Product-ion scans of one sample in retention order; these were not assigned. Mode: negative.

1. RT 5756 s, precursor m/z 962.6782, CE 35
# strong (>30%)
785.241 845.842 879.665 889.412 900.877 920.240 945.622
# medium (10-30%)
395.226 755.458 781.419 799.729 827.573 834.755 837.136 917.681

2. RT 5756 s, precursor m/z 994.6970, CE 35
# strong (>30%)
958.540 959.589 960.692

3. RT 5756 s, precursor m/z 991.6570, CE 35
# strong (>30%)
945.371
# medium (10-30%)
397.421 446.358 633.033 727.513 972.106
# weak (<10%)
309.351 326.252 511.104 620.857 628.768 642.818 653.601 666.466 689.285 691.375 825.207 835.504 908.999 923.904 943.261 953.688

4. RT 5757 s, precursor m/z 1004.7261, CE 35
# strong (>30%)
916.707 968.588 970.607
# medium (10-30%)
788.770 805.926 849.594 948.040 950.672 988.673
# weak (<10%)
465.682 684.747 740.764 752.815 760.685 826.871 861.726 876.816 948.807 962.705 986.079 987.314

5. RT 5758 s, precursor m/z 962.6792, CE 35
# strong (>30%)
617.568 636.892 638.820 902.274 908.925 945.282
# medium (10-30%)
382.384 781.710 858.926 903.949 927.558

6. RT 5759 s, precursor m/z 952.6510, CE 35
# strong (>30%)
916.598 917.599

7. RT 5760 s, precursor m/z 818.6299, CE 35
# strong (>30%)
782.588
# weak (<10%)
504.465 620.392 653.559 731.394 781.320

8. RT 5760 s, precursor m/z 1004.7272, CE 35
# strong (>30%)
968.609 970.716
# weak (<10%)
297.196 495.473 794.178 806.770 875.206 985.895 988.849

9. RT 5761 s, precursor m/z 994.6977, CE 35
# strong (>30%)
958.657

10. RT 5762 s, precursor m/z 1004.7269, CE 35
# strong (>30%)
969.601
# medium (10-30%)
789.329 893.948
# weak (<10%)
645.459 683.834 809.493 817.049 970.214 986.012 987.375

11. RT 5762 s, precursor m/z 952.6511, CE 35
# strong (>30%)
916.592 917.612

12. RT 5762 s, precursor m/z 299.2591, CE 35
# strong (>30%)
253.268 281.266
# medium (10-30%)
155.163 282.314
# weak (<10%)
127.042 141.057 169.160

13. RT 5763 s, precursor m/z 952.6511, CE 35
# strong (>30%)
916.614 917.611 918.603

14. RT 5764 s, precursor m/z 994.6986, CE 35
# strong (>30%)
958.742
# weak (<10%)
778.581 947.493 958.135

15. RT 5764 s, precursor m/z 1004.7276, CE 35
# strong (>30%)
969.648
# medium (10-30%)
968.807
# weak (<10%)
680.725 682.269 824.531 986.433

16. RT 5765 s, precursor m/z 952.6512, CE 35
# strong (>30%)
916.608 917.612

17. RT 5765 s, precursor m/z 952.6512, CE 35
# strong (>30%)
916.598 917.618 918.551

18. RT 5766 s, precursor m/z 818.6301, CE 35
# strong (>30%)
620.746 782.700
# weak (<10%)
758.630 800.493

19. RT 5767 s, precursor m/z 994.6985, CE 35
# strong (>30%)
958.697

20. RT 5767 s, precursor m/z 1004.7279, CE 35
# strong (>30%)
969.743
# medium (10-30%)
781.679 968.964
# weak (<10%)
683.833 917.582

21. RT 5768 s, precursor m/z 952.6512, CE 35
# strong (>30%)
916.644 917.656 918.605

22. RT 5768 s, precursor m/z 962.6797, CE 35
# strong (>30%)
753.535 904.277 920.548 946.428
# medium (10-30%)
789.875 800.222 862.559 919.460 947.183
# weak (<10%)
746.640

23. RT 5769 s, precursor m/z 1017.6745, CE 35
# strong (>30%)
847.788 971.689 998.968
# medium (10-30%)
589.568 972.708 980.803 999.687

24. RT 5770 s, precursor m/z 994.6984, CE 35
# strong (>30%)
958.610 959.618

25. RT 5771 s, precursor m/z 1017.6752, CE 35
# strong (>30%)
546.382 686.988 909.927 959.482
# medium (10-30%)
524.670 685.464 779.445 814.049 971.196 973.877 999.937

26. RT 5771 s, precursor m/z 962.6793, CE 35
# strong (>30%)
768.292 877.548 892.130 920.392
# medium (10-30%)
527.619

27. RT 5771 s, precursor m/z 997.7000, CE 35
# strong (>30%)
958.682 959.662 960.648
# medium (10-30%)
961.609
# weak (<10%)
797.582 958.060

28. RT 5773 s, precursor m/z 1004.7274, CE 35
# strong (>30%)
968.517
# weak (<10%)
644.717 686.273 822.712 918.551

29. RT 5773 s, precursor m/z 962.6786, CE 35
# strong (>30%)
456.528 574.356 637.576 648.672 798.824 921.972 926.986 944.260
# medium (10-30%)
661.345 744.938 752.738 799.529 846.413
# weak (<10%)
356.190

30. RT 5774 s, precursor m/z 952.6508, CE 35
# strong (>30%)
916.589

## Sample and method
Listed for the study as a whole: food metagenome, blank sample
Mass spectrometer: LTQ-FT (Thermo Fisher Scientific)
Run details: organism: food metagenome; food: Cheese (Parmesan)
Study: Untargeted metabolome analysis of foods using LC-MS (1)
